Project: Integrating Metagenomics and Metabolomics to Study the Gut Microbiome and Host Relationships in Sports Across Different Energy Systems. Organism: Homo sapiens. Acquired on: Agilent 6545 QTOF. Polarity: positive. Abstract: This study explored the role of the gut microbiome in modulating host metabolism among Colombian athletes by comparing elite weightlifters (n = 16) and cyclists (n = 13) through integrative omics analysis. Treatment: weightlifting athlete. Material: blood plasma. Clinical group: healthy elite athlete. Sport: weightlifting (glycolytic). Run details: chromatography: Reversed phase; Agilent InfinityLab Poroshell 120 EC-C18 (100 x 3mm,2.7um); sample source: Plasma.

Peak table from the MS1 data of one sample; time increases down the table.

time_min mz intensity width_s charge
9.96 397.201 3.3e3 4 -
9.96 91.054 3.0e3 4 -
9.96 111.044 2.9e3 4 -
9.96 77.039 2.8e3 10 -
9.96 446.255 2.5e3 4 -
9.96 69.034 1.3e3 4 -
9.98 194.118 4.8e3 56 -
9.98 101.940 1.3e3 8 -
9.99 273.109 3.7e3 4 -
9.99 195.065 1.8e3 6 -
9.99 159.117 1.5e3 5 -
9.99 1087.247 1.4e3 20 -
9.99 97.065 1.3e3 4 -
9.99 1087.075 1.3e3 8 2
9.99 96.938 1.1e3 66 -
10.01 149.060 5.0e3 7 -
10.01 102.947 1.1e3 20 -
10.03 1079.374 1.4e3 23 -
10.03 109.101 1.3e3 9 -
10.04 167.070 3.3e3 4 -
10.04 121.028 2.8e3 5 -
10.04 243.138 2.0e3 6 -
10.04 95.049 1.2e3 5 -
10.06 106.086 5.6e3 4 -
10.06 310.237 3.3e3 5 1
10.06 288.287 2.2e3 5 -
10.08 227.202 1.3e3 4 -
10.08 1087.381 1.2e3 15 -
10.08 249.221 1.2e3 8 -
10.08 187.112 1.2e3 4 -
10.09 362.247 3.3e3 5 -
10.09 117.936 1.6e3 5 -
10.09 247.243 1.3e3 4 -
10.09 282.279 1.3e3 5 -
10.11 344.280 4.1e3 4 -
10.13 492.309 1.1e3 10 -
10.14 158.191 1.4e3 5 -
10.16 201.128 1.3e3 12 -
10.18 518.325 5.7e3 4 1
10.18 370.296 3.4e3 4 -
10.18 98.951 1.1e3 35 -
10.19 585.271 7.0e3 4 1
10.19 396.311 3.6e3 3 -
10.19 1079.303 1.1e3 18 -
10.21 584.262 4.5e3 5 -
10.21 415.212 4.3e3 4 -
10.21 510.277 3.1e3 4 -
10.21 101.060 2.6e3 6 -
10.21 111.044 1.9e3 4 -
10.21 128.950 1.5e3 46 -
10.21 1087.254 1.2e3 6 -
10.22 104.107 7.8e3 4 -
10.22 184.073 6.0e3 6 -
10.22 437.193 2.4e3 5 -
10.22 567.229 2.4e3 4 1
10.22 606.260 2.2e3 4 -
10.22 506.265 1.5e3 4 -
10.22 450.299 1.5e3 4 -
10.24 317.359 6.3e3 5 -
10.24 228.269 2.1e3 7 -
10.26 106.086 6.6e3 4 -
10.26 360.347 2.2e3 3 -
10.27 209.154 1.5e3 5 -
10.29 272.295 3.9e3 4 1
10.32 282.280 3.4e3 5 -
10.32 512.336 2.8e3 5 -
10.34 476.278 2.7e3 4 -
10.39 184.073 5.6e3 6 -
10.39 540.307 2.4e3 3 -
10.39 500.278 2.2e3 5 -
10.39 516.307 1.1e3 7 -
10.41 382.272 3.3e3 5 -
10.41 104.107 2.7e3 11 -
10.41 117.935 1.7e3 5 -
10.41 121.072 1.3e3 64 -
10.42 265.180 1.5e3 7 -
10.44 374.325 1.9e3 4 -
10.44 758.622 1.3e3 9 -
10.46 314.306 1.6e3 8 -
10.46 242.285 1.4e3 6 -
10.47 77.039 3.3e3 7 -
10.47 106.086 1.9e3 4 -
10.47 369.352 1.6e3 42 -
10.47 415.212 1.6e3 7 -
10.47 293.211 1.3e3 7 -
10.49 298.311 2.7e3 5 -
10.51 255.138 3.2e3 5 -
10.51 300.290 2.4e3 6 -
10.51 113.964 1.8e3 7 -
10.52 540.306 1.9e3 3 1
10.52 509.334 1.5e3 4 -
10.54 357.280 7.8e3 5 1
10.54 258.280 6.0e3 6 1
10.54 360.348 5.5e3 4 -
10.54 229.086 2.5e3 4 -
10.54 337.274 1.7e3 4 -
10.54 454.329 1.2e3 4 -
10.54 93.956 1.1e3 26 -
10.54 151.039 1.1e3 7 -
10.55 305.118 6.2e3 6 1
10.55 272.295 3.9e3 6 1
10.57 256.300 6.5e3 7 1
10.57 452.277 2.6e3 4 -
10.57 332.317 2.5e3 4 -
10.57 122.054 1.5e3 18 -
10.57 327.099 1.3e3 4 -
10.59 344.280 1.7e3 7 -
10.60 212.238 7.1e3 6 1
10.60 235.206 1.8e3 54 -
10.60 89.940 1.7e3 30 -
10.60 520.340 1.6e3 6 1
10.60 118.967 1.3e3 19 -
10.62 422.326 5.4e3 4 1
10.62 361.274 2.1e3 4 -
10.62 324.216 1.4e3 4 -
10.64 516.307 6.8e3 4 -
10.64 104.107 6.3e3 4 -
10.64 536.293 2.9e3 4 1
10.64 593.243 2.6e3 4 -
10.64 632.275 1.9e3 5 -
10.64 583.214 1.5e3 6 -
10.64 661.229 1.4e3 4 -
10.64 651.200 1.3e3 6 -
10.65 299.139 6.2e3 5 -
10.65 184.073 5.3e3 5 -
10.65 585.270 5.2e3 4 1
10.65 584.264 4.7e3 4 -
10.65 585.376 1.4e3 54 -
10.65 583.255 1.3e3 4 -
10.67 223.064 4.8e3 4 -
10.67 281.052 3.7e3 4 -
10.67 225.043 2.1e3 4 -
10.67 140.069 1.8e3 6 -
10.67 112.100 1.5e3 4 -
10.69 337.075 1.1e3 7 -
10.72 544.340 3.0e3 6 -
10.74 107.049 3.3e3 21 -
10.75 141.113 1.7e3 4 -
10.77 314.306 6.9e3 4 -
10.77 296.296 3.8e3 4 -
10.79 412.321 2.2e3 7 -
10.80 418.306 4.5e3 5 1
10.84 263.236 1.1e3 10 -
10.85 295.227 3.6e3 6 -
10.85 116.972 1.9e3 41 -
10.85 304.322 1.4e3 7 -
10.87 409.221 2.3e3 3 -
10.87 277.216 2.1e3 6 -
10.87 399.331 1.9e3 8 -
10.88 526.293 7.0e3 4 -
10.88 362.278 2.8e3 4 -
10.88 385.274 2.7e3 3 -
10.88 200.201 2.6e3 4 -
10.88 585.253 2.3e3 6 -
10.88 687.244 2.1e3 5 1
10.88 242.285 1.5e3 6 -
10.88 319.195 1.5e3 6 -
10.88 708.273 1.2e3 4 -
10.90 1064.636 8.0e3 4 -
10.90 1092.585 7.7e3 4 -
10.90 361.274 6.9e3 5 -
10.90 98.984 6.8e3 7 -
10.90 483.248 5.2e3 4 -
10.90 609.230 4.9e3 6 1
10.90 574.259 4.6e3 4 1
10.90 658.291 3.6e3 6 1
10.90 547.300 3.3e3 4 1
10.90 630.297 3.2e3 4 -
10.90 622.265 3.0e3 4 -
10.90 588.315 2.9e3 5 1
10.90 865.342 2.8e3 5 1
10.90 829.319 2.5e3 5 -
10.90 642.246 2.5e3 4 -
10.90 240.100 2.4e3 4 -
10.90 557.786 2.3e3 4 -
10.90 640.287 2.3e3 5 -
10.90 677.216 2.1e3 5 1
10.90 612.234 1.8e3 4 -
10.90 667.187 1.8e3 4 -
10.90 258.110 1.7e3 6 -
10.90 625.243 1.7e3 5 -
10.90 615.263 1.4e3 4 -
10.90 759.625 1.3e3 15 -
10.90 536.283 1.2e3 4 -
10.92 643.280 1.6e3 8 -
10.92 627.297 1.4e3 4 -
10.92 123.117 1.2e3 14 -
10.93 398.326 5.9e3 8 -
10.93 590.320 3.8e3 4 -
10.93 524.292 2.2e3 4 -
10.93 118.943 1.2e3 18 -
10.93 658.220 1.1e3 6 -
10.95 582.297 3.4e3 4 -
10.95 643.258 3.3e3 3 1
10.95 633.228 2.9e3 6 -
10.95 586.308 2.7e3 4 -
10.95 781.558 1.6e3 8 -
10.95 711.244 1.4e3 3 -
10.97 222.113 1.5e3 24 -
10.97 514.395 1.3e3 7 -
